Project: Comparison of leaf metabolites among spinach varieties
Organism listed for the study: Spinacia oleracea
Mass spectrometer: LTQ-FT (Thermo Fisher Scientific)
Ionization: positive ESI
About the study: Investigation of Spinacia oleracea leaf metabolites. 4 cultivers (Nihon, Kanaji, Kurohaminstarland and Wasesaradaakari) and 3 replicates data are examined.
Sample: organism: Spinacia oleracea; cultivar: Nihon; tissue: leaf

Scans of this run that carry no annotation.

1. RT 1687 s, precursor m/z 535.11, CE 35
359.06 100

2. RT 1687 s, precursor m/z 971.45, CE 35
546.51 27
725.47 32
757.35 27
800.98 28
833.60 34
860.34 48
867.88 25
887.46 29
891.04 27
901.43 31
908.78 77
910.72 32
913.90 44
917.43 39
930.12 63
933.26 51
934.00 100
949.37 31

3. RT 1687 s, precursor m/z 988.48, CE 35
365.96 15
367.57 20
558.56 17
592.92 26
687.08 12
705.35 18
733.10 13
733.94 15
787.02 18
805.62 55
857.23 100
903.53 18
926.08 65
952.12 33
962.75 28

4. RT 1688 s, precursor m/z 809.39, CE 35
384.61 12
437.15 10
535.06 10
549.16 18
614.41 26
648.14 10
680.41 35
681.32 10
697.49 20
716.39 20
735.12 36
763.22 14
764.36 19
767.55 18
780.40 100
781.38 51
790.44 21
791.40 54

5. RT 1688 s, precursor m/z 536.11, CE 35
359.17 63
360.13 100

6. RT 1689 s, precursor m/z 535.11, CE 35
359.09 100

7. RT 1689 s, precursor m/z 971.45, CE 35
579.88 33
710.96 36
738.78 33
773.91 24
791.23 35
835.39 30
867.12 32
897.55 22
906.68 45
908.49 29
909.82 32
914.59 57
917.22 23
935.54 61
950.35 61
954.12 100
954.84 57
955.78 43

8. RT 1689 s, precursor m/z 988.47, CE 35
437.28 76
440.23 10
637.87 16
651.19 87
766.95 15
773.50 100
790.27 23

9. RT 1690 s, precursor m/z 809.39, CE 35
379.35 8
456.72 11
492.22 13
509.26 7
584.42 10
680.27 25
697.42 16
713.23 7
720.20 9
721.78 9
749.27 9
773.27 9
776.12 15
780.28 100
781.54 25
790.53 27
791.48 27
792.56 7

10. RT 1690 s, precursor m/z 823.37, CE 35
348.24 34
420.90 17
469.72 55
479.26 28
487.00 22
496.17 24
507.43 29
540.27 14
548.83 98
565.91 14
629.09 34
648.50 18
661.13 100
747.09 31
748.91 14
776.26 18
779.29 18
791.39 19

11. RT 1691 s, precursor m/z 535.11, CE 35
359.10 100

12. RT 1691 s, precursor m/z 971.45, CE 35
591.62 51
721.86 34
736.83 97
763.05 65
782.11 56
795.43 47
812.07 32
838.17 48
867.03 82
889.17 64
891.75 41
902.32 82
909.66 100
912.24 50
915.48 41
917.21 48
919.91 52
953.07 33

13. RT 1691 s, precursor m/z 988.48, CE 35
455.57 36
651.55 86
697.46 63
745.33 100
773.54 42
791.43 67
817.36 96

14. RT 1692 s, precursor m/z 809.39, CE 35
379.24 6
449.40 6
569.25 7
583.41 7
664.49 9
677.35 8
680.44 31
681.42 8
735.43 7
749.56 6
765.05 17
766.55 6
768.00 17
780.34 100
781.49 38
791.29 24
792.48 14
794.34 31

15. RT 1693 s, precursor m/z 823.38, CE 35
255.30 21
453.12 23
547.35 69
554.07 33
584.18 63
638.90 34
659.75 24
661.23 100
678.33 23
730.99 40
731.77 25
733.10 30
748.75 43
757.48 33
777.25 56
796.91 71
804.55 31
813.94 39

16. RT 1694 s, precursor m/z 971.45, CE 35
601.47 20
640.13 46
764.64 52
789.99 33
856.69 24
874.85 18
884.84 25
902.01 100
907.57 30
909.83 55
929.77 46
933.40 37
934.78 38
935.43 35
937.32 59
950.00 18
954.06 80
958.76 38

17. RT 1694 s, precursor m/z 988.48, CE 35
437.44 9
455.53 48
473.11 39
503.22 30
702.64 20
707.86 13
714.98 9
745.57 5
818.40 15
904.71 100
907.39 75
963.99 6

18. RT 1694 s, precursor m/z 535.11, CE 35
359.09 100

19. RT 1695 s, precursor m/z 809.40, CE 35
357.17 7
397.25 16
467.39 7
587.41 9
591.01 9
643.40 7
647.68 8
652.51 7
680.30 37
681.63 16
735.03 17
747.58 13
751.37 14
764.44 9
780.32 100
781.47 41
790.70 22
791.43 43

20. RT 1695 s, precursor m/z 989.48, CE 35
409.61 50
454.81 60
456.42 79
675.29 59
689.86 100
753.91 34
768.16 75
806.31 37
826.65 60
909.79 30
945.32 60
947.57 13

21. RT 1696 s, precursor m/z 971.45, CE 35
682.75 41
749.32 41
762.69 57
791.74 92
795.56 55
816.75 92
840.39 39
865.40 59
877.70 69
902.35 87
908.76 60
909.79 100
924.14 38
933.43 54
934.74 76
939.49 49
942.56 52
957.81 39

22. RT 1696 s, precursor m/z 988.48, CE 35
455.13 7
474.44 11
595.19 12
626.51 20
669.73 11
708.48 15
719.30 46
941.76 82
971.30 13
971.96 100
973.16 7
975.36 41

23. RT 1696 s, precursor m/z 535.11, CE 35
359.06 100

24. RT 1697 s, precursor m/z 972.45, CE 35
393.49 17
471.87 6
510.30 12
809.04 46
858.55 67
908.33 100
910.70 78
912.47 16
937.73 13
941.96 30

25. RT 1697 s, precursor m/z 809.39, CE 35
240.18 10
379.77 7
535.19 9
552.22 11
588.45 7
680.41 53
681.22 9
697.46 7
698.49 11
734.75 7
761.32 9
774.44 13
775.34 9
780.34 100
781.52 63
786.42 15
790.48 14
791.47 30

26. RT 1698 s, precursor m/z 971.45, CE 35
748.50 72
797.87 54
823.40 66
826.69 44
832.50 44
852.08 91
879.25 70
906.32 54
908.38 50
909.68 72
910.79 45
916.22 47
921.24 53
932.84 100
938.30 60
939.01 55
943.12 98
947.16 93

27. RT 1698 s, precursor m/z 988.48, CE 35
344.41 11
429.89 5
445.90 18
453.33 14
603.08 15
687.34 19
768.98 6
778.19 36
807.77 10
812.12 8
838.36 43
932.66 5
946.32 100

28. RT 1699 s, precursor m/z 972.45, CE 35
633.70 14
754.68 11
766.66 57
845.58 17
889.58 100
896.52 38
899.75 87
910.32 16
933.84 45
934.46 44
935.95 11
955.32 40
968.63 19

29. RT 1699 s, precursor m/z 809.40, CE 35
425.31 5
583.35 5
646.30 5
680.40 23
682.62 6
697.66 8
698.34 8
711.40 8
713.53 10
714.48 10
735.33 9
744.36 12
780.44 100
781.39 26
790.42 12
791.57 33
792.48 17
793.75 7

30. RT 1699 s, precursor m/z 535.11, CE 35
359.03 100

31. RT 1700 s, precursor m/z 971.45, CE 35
450.78 21
768.06 47
783.11 18
786.30 31
795.09 17
795.71 36
810.33 25
850.67 25
864.22 52
888.26 43
905.20 80
908.24 30
909.62 41
910.26 32
915.22 70
930.54 100
950.95 80
957.09 82

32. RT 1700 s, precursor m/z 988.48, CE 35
408.03 70
453.23 90
453.87 40
497.42 20
697.09 20
777.66 47
826.25 40
936.88 100

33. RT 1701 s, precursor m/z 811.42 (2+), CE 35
666.33 17
679.80 10
680.43 48
722.79 14
723.44 4
727.97 7
736.78 100
737.45 28
788.51 22
793.99 8
802.09 4
994.37 4
1065.38 4
1066.48 7
1164.44 8
1165.48 15
1166.53 7
1222.49 9

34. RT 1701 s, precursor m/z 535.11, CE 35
359.11 100

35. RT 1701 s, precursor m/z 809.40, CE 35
379.16 12
509.41 12
583.23 13
584.68 8
610.55 13
664.27 8
680.37 38
681.46 11
697.06 10
714.69 13
735.64 42
763.27 13
773.57 14
780.37 100
781.57 62
790.68 14
791.40 25
792.42 8

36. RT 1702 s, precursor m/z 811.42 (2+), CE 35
666.18 16
667.05 5
679.81 11
680.44 60
722.99 19
727.80 5
728.57 5
736.74 100
737.47 29
788.46 26
793.40 9
1065.52 6
1066.48 7
1164.75 13
1165.56 15
1166.67 6
1221.57 5
1222.61 8

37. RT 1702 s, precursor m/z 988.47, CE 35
453.08 100
575.87 17
656.10 24
669.33 11
723.48 53
745.64 20
817.93 35
835.14 15
873.74 8
882.59 94
893.38 58
894.20 13
904.77 64

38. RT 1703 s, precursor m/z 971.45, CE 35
739.47 31
752.76 26
786.17 35
791.56 100
796.02 39
832.23 32
872.74 36
887.57 78
893.57 75
918.24 57
919.05 26
932.53 69
935.69 32
941.88 63
950.48 26
954.11 67
954.80 29
957.29 28

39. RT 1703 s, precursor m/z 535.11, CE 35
359.11 100

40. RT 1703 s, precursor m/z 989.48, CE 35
359.49 37
453.34 21
454.09 46
455.39 50
490.79 15
534.79 13
655.37 55
655.99 34
670.45 14
874.80 18
917.47 100
924.56 80
929.24 44
930.32 23
943.55 33
957.68 22
961.08 83
971.29 32

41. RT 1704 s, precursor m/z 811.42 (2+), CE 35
666.32 19
680.19 62
680.99 16
722.80 15
723.48 4
728.11 6
736.57 40
737.20 100
788.47 25
793.24 5
794.07 8
995.43 4
1066.45 8
1164.57 7
1165.54 20
1166.53 7
1221.70 4
1222.59 7

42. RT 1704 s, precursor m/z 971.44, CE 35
639.04 14
686.58 23
725.22 39
751.21 31
776.44 19
788.06 16
820.39 17
845.84 17
880.05 32
888.35 20
898.21 15
904.04 34
910.23 24
912.93 21
929.70 79
942.83 13
953.74 100
954.94 61

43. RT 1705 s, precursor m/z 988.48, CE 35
437.29 4
454.03 28
524.28 7
553.43 71
662.89 7
875.55 19
886.12 34
899.64 100
901.49 32
904.25 46
910.71 13
929.55 38
943.03 78
947.87 42

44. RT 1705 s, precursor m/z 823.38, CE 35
276.93 14
335.63 15
492.27 12
543.15 12
553.34 27
584.42 30
632.16 18
646.68 43
661.10 44
668.86 17
683.12 23
774.33 15
776.49 96
790.62 19
791.43 19
797.01 100
805.78 22
806.48 13

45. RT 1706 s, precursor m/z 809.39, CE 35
436.33 9
481.83 8
632.59 24
680.25 29
681.49 12
698.49 7
716.09 8
739.78 13
753.35 7
770.74 9
778.63 7
780.39 100
781.55 27
785.10 9
790.42 20
791.25 33
792.39 13
793.37 28

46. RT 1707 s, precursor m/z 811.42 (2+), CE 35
666.21 17
667.08 5
680.20 54
681.00 12
722.75 12
723.49 4
736.77 100
737.46 28
788.29 21
793.22 6
794.01 6
995.48 4
1065.54 6
1066.51 6
1164.59 9
1165.55 20
1166.54 5
1222.53 9

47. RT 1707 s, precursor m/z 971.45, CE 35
578.55 15
809.41 19
820.98 44
849.07 15
852.16 16
880.00 19
888.14 15
892.72 17
902.40 31
907.60 71
914.81 23
925.74 100
935.08 73
936.52 14
938.88 22
947.33 44
954.54 27
957.65 29

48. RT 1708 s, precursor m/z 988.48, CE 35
316.19 4
446.00 20
455.35 8
613.21 6
619.62 7
742.68 12
826.58 13
898.65 20
909.62 47
934.44 21
942.11 11
956.59 44
960.39 100
970.46 5
971.28 9
973.51 8

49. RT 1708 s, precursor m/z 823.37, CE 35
330.70 79
579.54 21
599.36 27
601.30 37
643.68 45
661.22 68
663.48 34
666.06 46
674.12 39
701.12 100
732.96 45
749.41 35
773.16 21
791.12 57
792.47 23
795.98 78
801.74 35
805.22 71

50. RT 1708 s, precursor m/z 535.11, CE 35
359.07 100

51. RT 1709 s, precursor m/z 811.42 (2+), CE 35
666.25 12
667.02 4
680.26 34
681.06 13
722.91 15
728.03 5
736.90 100
737.89 3
788.43 12
793.70 6
995.35 3
1065.48 4
1066.51 6
1164.46 6
1165.49 14
1166.51 4
1221.68 3
1222.55 7

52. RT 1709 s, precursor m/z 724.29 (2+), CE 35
319.10 21
328.13 12
394.32 10
407.10 38
473.15 33
495.30 8
548.21 44
561.16 8
570.09 92
585.22 8
592.28 40
658.14 100
702.26 9
813.16 9
849.28 79
1007.35 10
1259.49 9
1315.15 89

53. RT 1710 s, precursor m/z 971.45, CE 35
358.00 23
401.21 38
570.33 13
577.36 13
659.57 13
663.62 20
707.45 23
763.55 17
811.20 28
842.77 17
881.56 34
883.03 20
892.28 18
906.56 22
919.30 100
920.42 43
931.66 51
958.71 16

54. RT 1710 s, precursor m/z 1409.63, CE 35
769.78 100
1056.49 89
1271.89 72

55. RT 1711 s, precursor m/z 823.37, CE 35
321.01 21
423.86 23
461.79 22
463.11 30
553.15 88
612.03 45
614.41 25
654.23 23
660.50 21
669.23 19
692.03 48
695.32 39
735.13 64
739.64 34
773.33 25
802.38 82
803.26 60
805.03 100

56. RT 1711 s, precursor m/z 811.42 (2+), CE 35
666.22 13
666.92 6
680.42 68
722.84 13
723.54 4
727.95 8
736.82 100
737.50 20
788.54 21
794.00 11
995.49 4
1065.46 4
1066.45 8
1164.56 11
1165.50 20
1166.64 5
1221.50 5
1222.52 8

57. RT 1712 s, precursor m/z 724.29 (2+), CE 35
319.20 22
328.07 10
406.96 19
473.21 23
504.21 10
539.09 9
548.23 32
570.14 86
592.23 35
635.12 8
644.15 12
658.13 100
702.14 15
849.31 65
1007.20 9
1037.24 9
1259.19 12
1315.19 71

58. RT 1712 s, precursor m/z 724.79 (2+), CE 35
319.11 9
394.21 8
407.19 20
473.06 33
548.07 17
548.70 11
570.02 46
570.79 21
585.30 8
592.39 26
635.03 7
658.34 100
702.06 9
813.08 7
849.22 47
850.28 17
1315.26 45
1316.36 22

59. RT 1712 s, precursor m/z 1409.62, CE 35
1353.42 100

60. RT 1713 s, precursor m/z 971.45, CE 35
485.82 49
607.18 71
675.01 32
685.33 20
764.35 21
799.84 50
810.70 65
835.52 100
861.90 71
866.96 70
892.19 23
899.55 23
907.84 63
909.87 74
916.88 40
919.55 80
925.64 24
938.26 39

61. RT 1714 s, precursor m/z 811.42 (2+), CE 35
666.25 17
666.87 4
679.95 15
680.58 53
722.94 20
728.35 5
736.73 100
737.47 36
788.41 21
793.62 10
794.57 3
995.47 3
1065.61 4
1066.50 6
1164.55 8
1165.51 20
1166.57 7
1222.54 9

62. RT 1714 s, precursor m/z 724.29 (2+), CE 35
319.14 11
328.27 16
406.95 15
473.05 49
482.16 10
503.98 13
548.20 30
570.18 78
585.06 10
592.33 13
635.15 10
658.23 72
702.21 15
706.56 18
849.16 100
1007.44 12
1259.13 14
1315.29 71

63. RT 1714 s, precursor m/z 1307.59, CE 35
702.45 55
769.48 100

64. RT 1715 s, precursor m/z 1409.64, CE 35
1222.05 100
1369.08 6

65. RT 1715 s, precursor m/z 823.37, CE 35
406.94 18
445.50 8
494.27 12
515.29 4
581.29 21
620.30 25
637.45 10
639.06 38
643.27 23
647.10 39
668.15 13
694.50 4
703.29 35
714.10 22
749.29 32
790.78 40
805.29 9
815.03 100

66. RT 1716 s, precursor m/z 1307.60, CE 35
499.30 41
799.23 19
811.36 8
878.60 10
1112.37 8
1196.69 100
1237.90 35

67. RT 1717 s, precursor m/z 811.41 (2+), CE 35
666.24 13
680.19 63
681.00 16
722.91 17
728.13 6
736.77 100
737.47 34
788.34 14
789.03 6
793.62 9
1065.40 6
1066.55 8
1164.52 8
1165.56 18
1166.64 6
1221.56 4
1222.53 8
1223.69 4

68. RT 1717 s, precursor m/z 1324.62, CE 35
1195.56 100
1306.91 62

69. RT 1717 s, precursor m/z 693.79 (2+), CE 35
252.29 12
299.13 26
384.22 27
415.12 23
552.95 34
631.58 16
632.99 11
645.82 13
650.28 39
657.41 14
661.11 62
674.25 23
675.46 39
798.94 16
894.64 100
909.59 86
1059.55 20
1114.44 20

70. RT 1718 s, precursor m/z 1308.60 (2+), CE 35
1192.60 49
1780.29 100

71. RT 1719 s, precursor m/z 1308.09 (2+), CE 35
1063.90 100

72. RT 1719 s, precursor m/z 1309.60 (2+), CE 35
600.22 11
1116.92 100
1118.04 83
1177.52 73
1200.42 33
1491.07 44
1507.52 6

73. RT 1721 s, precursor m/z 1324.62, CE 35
632.25 55
639.22 100
982.33 16
1091.37 16
1099.42 55

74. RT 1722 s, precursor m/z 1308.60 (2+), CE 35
1258.36 100
1276.55 82
